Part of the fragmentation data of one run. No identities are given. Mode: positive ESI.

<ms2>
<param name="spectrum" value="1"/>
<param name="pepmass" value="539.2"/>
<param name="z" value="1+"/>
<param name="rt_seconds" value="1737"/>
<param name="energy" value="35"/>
<Mz>189.1 190.1 197.1 198.2 207.2 208.2 209.2 274.2 275.3 292.1 293.1 456.3 457.2 523.3</Mz>
<intensity>0.23 0.37 0.60 0.66 0.84 0.98 0.47 0.50 0.30 0.30 0.33 0.64 1.00 0.33</intensity>
</ms2>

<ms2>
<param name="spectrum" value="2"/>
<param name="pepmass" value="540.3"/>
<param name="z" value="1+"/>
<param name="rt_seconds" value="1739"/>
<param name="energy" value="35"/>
<Mz>189.1 190.2 197.1 198.1 207.1 208.2 273.2 274.3 291.1 292.3 455.2 456.3 482.3 522.2</Mz>
<intensity>0.38 0.27 0.66 0.31 1.00 0.65 0.36 0.44 0.31 0.33 0.27 0.93 0.17 0.20</intensity>
</ms2>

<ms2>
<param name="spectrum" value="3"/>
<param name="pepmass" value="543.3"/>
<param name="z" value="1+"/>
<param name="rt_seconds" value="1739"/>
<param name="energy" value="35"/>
<Mz>191.2 197.1 198.2 199.1 207.2 208.2 209.1 210.2 275.2 276.1 294.2 457.3 458.3 459.2</Mz>
<intensity>0.42 0.40 0.80 0.58 0.42 0.91 1.00 0.58 0.49 0.54 0.44 0.65 0.95 0.73</intensity>
</ms2>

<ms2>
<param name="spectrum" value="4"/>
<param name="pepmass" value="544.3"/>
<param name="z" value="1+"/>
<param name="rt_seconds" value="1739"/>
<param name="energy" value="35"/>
<Mz>198.1 199.2 200.1 208.2 209.2 210.2 211.2 276.2 277.2 295.2 458.2 459.2 460.3 526.2</Mz>
<intensity>0.45 0.55 0.40 0.69 1.00 0.86 0.49 0.46 0.45 0.36 0.61 0.93 0.87 0.63</intensity>
</ms2>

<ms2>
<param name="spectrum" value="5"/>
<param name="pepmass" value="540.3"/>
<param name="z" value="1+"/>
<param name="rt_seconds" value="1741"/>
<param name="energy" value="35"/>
<Mz>189.2 190.2 197.1 198.1 207.2 208.3 273.1 274.3 291.1 292.1 455.4 456.3 482.3 522.2</Mz>
<intensity>0.38 0.20 0.62 0.34 1.00 0.60 0.33 0.38 0.24 0.31 0.39 0.84 0.12 0.22</intensity>
</ms2>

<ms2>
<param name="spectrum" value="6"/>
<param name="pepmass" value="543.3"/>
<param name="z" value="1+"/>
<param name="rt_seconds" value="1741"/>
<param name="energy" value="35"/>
<Mz>190.1 198.1 199.2 208.2 209.2 210.2 275.2 276.2 293.2 294.3 457.4 458.3 459.3 525.2</Mz>
<intensity>0.35 0.73 0.58 0.96 1.00 0.56 0.45 0.45 0.38 0.36 0.57 0.95 0.77 0.40</intensity>
</ms2>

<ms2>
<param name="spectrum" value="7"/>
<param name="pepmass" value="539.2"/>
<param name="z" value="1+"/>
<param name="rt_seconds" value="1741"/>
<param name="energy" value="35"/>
<Mz>179.1 189.1 197.1 207.2 215.3 231.2 255.2 273.2 291.2 445.0 455.3 481.2 495.3 521.1</Mz>
<intensity>0.08 0.40 0.60 1.00 0.07 0.08 0.07 0.47 0.40 0.10 0.80 0.11 0.07 0.21</intensity>
</ms2>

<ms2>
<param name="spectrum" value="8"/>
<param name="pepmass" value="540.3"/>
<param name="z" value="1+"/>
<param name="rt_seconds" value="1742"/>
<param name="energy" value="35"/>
<Mz>189.1 190.2 197.1 198.2 207.2 208.2 273.1 274.2 291.1 292.2 455.2 456.2 496.3 522.2</Mz>
<intensity>0.35 0.26 0.61 0.37 0.96 0.68 0.32 0.40 0.31 0.38 0.28 1.00 0.12 0.29</intensity>
</ms2>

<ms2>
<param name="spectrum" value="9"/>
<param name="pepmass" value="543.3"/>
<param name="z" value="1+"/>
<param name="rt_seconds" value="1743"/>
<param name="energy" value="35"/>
<Mz>197.1 198.1 199.2 207.1 208.2 209.2 210.1 275.3 276.2 294.1 457.4 458.2 459.3 525.3</Mz>
<intensity>0.33 0.69 0.55 0.39 1.00 0.97 0.49 0.44 0.54 0.36 0.48 0.82 0.78 0.38</intensity>
</ms2>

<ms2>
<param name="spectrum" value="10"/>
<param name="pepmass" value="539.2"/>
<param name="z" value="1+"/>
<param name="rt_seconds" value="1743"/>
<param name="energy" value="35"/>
<Mz>179.2 189.2 197.1 207.1 215.2 273.2 291.2 419.2 445.1 455.2 481.3 495.3 503.2 521.2</Mz>
<intensity>0.07 0.34 0.60 1.00 0.06 0.47 0.33 0.05 0.10 0.82 0.10 0.07 0.06 0.17</intensity>
</ms2>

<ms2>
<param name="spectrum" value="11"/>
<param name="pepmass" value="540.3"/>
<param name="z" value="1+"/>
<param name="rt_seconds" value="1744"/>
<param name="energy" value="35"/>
<Mz>189.1 190.2 197.1 198.2 207.1 208.2 273.2 274.2 291.3 292.2 455.2 456.2 482.1 522.2</Mz>
<intensity>0.32 0.25 0.67 0.32 1.00 0.60 0.33 0.35 0.31 0.34 0.26 0.88 0.16 0.23</intensity>
</ms2>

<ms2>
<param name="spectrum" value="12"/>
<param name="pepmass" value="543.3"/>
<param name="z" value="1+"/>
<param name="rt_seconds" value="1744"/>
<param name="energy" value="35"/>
<Mz>190.1 198.1 199.2 207.2 208.2 209.2 210.1 275.2 276.2 294.1 457.2 458.2 459.2 525.3</Mz>
<intensity>0.42 0.72 0.69 0.41 0.99 1.00 0.67 0.44 0.52 0.52 0.49 0.98 0.97 0.51</intensity>
</ms2>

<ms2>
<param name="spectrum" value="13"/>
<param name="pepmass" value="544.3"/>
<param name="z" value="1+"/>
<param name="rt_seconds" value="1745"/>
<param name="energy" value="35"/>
<Mz>192.2 198.2 199.2 200.1 208.3 209.2 210.2 211.2 276.2 277.2 458.2 459.2 460.3 526.2</Mz>
<intensity>0.37 0.56 0.63 0.47 0.79 0.82 0.84 0.40 0.53 0.42 0.65 1.00 0.75 0.67</intensity>
</ms2>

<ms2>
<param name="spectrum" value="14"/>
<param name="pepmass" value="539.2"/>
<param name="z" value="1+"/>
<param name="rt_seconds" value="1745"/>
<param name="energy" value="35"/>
<Mz>189.2 190.2 197.1 198.1 207.1 208.2 209.2 273.1 274.2 291.2 292.1 455.3 456.2 457.2</Mz>
<intensity>0.34 0.30 0.69 0.52 1.00 0.82 0.30 0.33 0.38 0.31 0.32 0.36 0.62 0.50</intensity>
</ms2>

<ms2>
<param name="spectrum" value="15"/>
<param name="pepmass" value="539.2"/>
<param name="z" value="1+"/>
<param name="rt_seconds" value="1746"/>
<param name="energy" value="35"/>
<Mz>189.2 190.2 197.1 198.1 207.2 208.3 273.1 274.2 291.3 292.2 455.2 456.2 482.3 522.3</Mz>
<intensity>0.34 0.22 0.67 0.36 1.00 0.65 0.42 0.41 0.34 0.31 0.24 0.94 0.13 0.26</intensity>
</ms2>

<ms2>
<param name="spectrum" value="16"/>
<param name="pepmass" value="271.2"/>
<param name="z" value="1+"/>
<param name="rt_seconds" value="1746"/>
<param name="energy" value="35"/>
<Mz>95.1 109.1 110.1 161.2 162.1 175.2 176.2 188.2 201.2 202.2 215.2 216.2 230.2 244.3</Mz>
<intensity>0.20 0.36 0.22 0.29 0.35 0.37 0.57 0.24 0.25 0.51 0.31 1.00 0.50 0.19</intensity>
</ms2>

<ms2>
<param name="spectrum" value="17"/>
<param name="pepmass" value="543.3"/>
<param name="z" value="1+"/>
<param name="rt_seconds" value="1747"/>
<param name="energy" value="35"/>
<Mz>191.2 198.2 199.2 207.2 208.2 209.2 210.2 275.2 276.3 294.2 457.2 458.2 459.3 525.2</Mz>
<intensity>0.38 0.71 0.57 0.42 0.90 1.00 0.51 0.37 0.49 0.35 0.38 0.89 0.95 0.58</intensity>
</ms2>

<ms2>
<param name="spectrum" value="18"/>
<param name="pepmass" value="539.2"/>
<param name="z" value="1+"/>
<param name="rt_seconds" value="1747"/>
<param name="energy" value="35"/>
<Mz>189.1 190.1 197.1 198.2 207.2 208.2 209.2 273.2 274.2 291.1 292.1 455.2 456.2 457.3</Mz>
<intensity>0.37 0.27 0.85 0.56 1.00 0.75 0.30 0.32 0.46 0.35 0.27 0.42 0.59 0.55</intensity>
</ms2>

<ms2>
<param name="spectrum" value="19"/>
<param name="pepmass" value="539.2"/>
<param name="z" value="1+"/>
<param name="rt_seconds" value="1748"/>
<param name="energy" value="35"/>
<Mz>189.1 190.1 197.1 198.1 207.2 208.2 273.3 274.3 291.1 292.2 455.2 456.2 482.3 522.3</Mz>
<intensity>0.34 0.19 0.70 0.30 1.00 0.54 0.38 0.37 0.28 0.28 0.29 0.87 0.12 0.24</intensity>
</ms2>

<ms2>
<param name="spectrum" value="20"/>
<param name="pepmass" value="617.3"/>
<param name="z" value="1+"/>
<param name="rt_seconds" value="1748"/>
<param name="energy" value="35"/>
<Mz>428.2 438.2 456.2 464.2 470.3 481.7 482.4 573.3 591.2 601.2</Mz>
<intensity>0.04 0.07 0.20 0.04 0.03 0.03 0.05 0.08 0.37 1.00</intensity>
</ms2>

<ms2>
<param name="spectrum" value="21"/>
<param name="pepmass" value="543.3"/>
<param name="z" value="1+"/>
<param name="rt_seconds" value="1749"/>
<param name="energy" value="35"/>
<Mz>191.2 197.2 198.1 199.1 208.2 209.2 210.2 275.2 276.2 294.1 457.3 458.2 459.3 525.3</Mz>
<intensity>0.34 0.41 0.63 0.56 0.81 0.84 0.53 0.36 0.46 0.38 0.39 0.81 1.00 0.47</intensity>
</ms2>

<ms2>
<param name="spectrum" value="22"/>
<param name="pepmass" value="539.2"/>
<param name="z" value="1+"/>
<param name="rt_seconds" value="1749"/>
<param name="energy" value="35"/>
<Mz>189.2 190.2 197.1 198.2 207.1 208.2 209.2 273.1 274.2 291.1 292.1 455.2 456.3 457.2</Mz>
<intensity>0.43 0.25 0.85 0.54 1.00 0.79 0.25 0.35 0.33 0.34 0.26 0.31 0.71 0.49</intensity>
</ms2>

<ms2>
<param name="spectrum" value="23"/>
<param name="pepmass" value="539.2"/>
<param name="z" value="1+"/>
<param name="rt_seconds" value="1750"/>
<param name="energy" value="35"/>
<Mz>189.1 190.1 197.2 198.2 207.2 208.1 273.2 274.2 291.1 292.1 455.2 456.3 482.2 522.2</Mz>
<intensity>0.41 0.17 0.71 0.33 0.96 0.47 0.38 0.35 0.25 0.28 0.29 1.00 0.13 0.26</intensity>
</ms2>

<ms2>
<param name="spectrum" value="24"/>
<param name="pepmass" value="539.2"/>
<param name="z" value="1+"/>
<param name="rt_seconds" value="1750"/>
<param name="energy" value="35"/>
<Mz>179.1 189.1 197.2 207.2 231.1 255.2 273.3 291.2 437.3 444.9 455.3 481.2 495.3 521.2</Mz>
<intensity>0.08 0.37 0.70 1.00 0.07 0.06 0.52 0.35 0.07 0.08 0.75 0.14 0.06 0.18</intensity>
</ms2>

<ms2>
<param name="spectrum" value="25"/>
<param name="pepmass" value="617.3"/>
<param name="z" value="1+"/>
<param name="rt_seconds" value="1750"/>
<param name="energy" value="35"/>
<Mz>398.3 428.2 438.2 456.2 464.2 470.3 482.2 573.3 591.1 601.2</Mz>
<intensity>0.03 0.04 0.06 0.20 0.04 0.04 0.07 0.09 0.38 1.00</intensity>
</ms2>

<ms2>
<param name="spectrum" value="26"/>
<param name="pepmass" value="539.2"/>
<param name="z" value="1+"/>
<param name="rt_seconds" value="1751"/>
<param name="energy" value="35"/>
<Mz>189.2 190.1 197.1 198.2 207.1 208.2 209.2 273.2 274.2 291.1 292.2 455.3 456.2 457.2</Mz>
<intensity>0.34 0.25 0.82 0.47 1.00 0.66 0.21 0.37 0.31 0.31 0.30 0.33 0.54 0.37</intensity>
</ms2>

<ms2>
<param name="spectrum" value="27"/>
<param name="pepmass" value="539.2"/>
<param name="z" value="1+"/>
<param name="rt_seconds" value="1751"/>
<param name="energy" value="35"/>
<Mz>189.1 190.2 197.1 198.2 207.2 208.3 273.2 274.2 291.1 292.3 455.4 456.3 496.3 522.3</Mz>
<intensity>0.34 0.16 0.70 0.31 1.00 0.47 0.38 0.27 0.31 0.26 0.35 0.75 0.10 0.20</intensity>
</ms2>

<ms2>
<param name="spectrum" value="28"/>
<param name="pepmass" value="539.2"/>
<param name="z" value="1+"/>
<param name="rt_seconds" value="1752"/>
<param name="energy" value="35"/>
<Mz>179.2 189.2 197.1 207.2 215.2 231.1 273.3 291.1 437.2 445.1 455.3 481.3 495.2 521.1</Mz>
<intensity>0.10 0.37 0.66 1.00 0.07 0.07 0.48 0.36 0.07 0.09 0.74 0.11 0.09 0.21</intensity>
</ms2>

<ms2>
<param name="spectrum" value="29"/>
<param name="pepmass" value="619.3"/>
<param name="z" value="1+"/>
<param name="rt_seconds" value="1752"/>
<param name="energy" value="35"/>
<Mz>428.2 438.2 456.2 464.3 470.2 482.2 573.2 591.2 601.2</Mz>
<intensity>0.04 0.07 0.20 0.04 0.04 0.08 0.09 0.39 1.00</intensity>
</ms2>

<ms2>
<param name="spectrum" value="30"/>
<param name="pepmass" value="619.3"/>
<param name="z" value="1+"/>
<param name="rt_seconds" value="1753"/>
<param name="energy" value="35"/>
<Mz>428.3 438.2 456.1 457.2 464.2 480.2 482.2 573.2 574.3 591.2 592.3 600.5 601.2 602.2</Mz>
<intensity>0.04 0.07 0.24 0.07 0.05 0.04 0.07 0.09 0.05 0.32 0.20 0.08 1.00 0.42</intensity>
</ms2>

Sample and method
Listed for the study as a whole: Physcomitrium patens, blank sample
Acquired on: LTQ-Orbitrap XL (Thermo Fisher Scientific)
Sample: organism: Physcomitrium patens; tissue: gametophore; strain: Gransden
Dataset: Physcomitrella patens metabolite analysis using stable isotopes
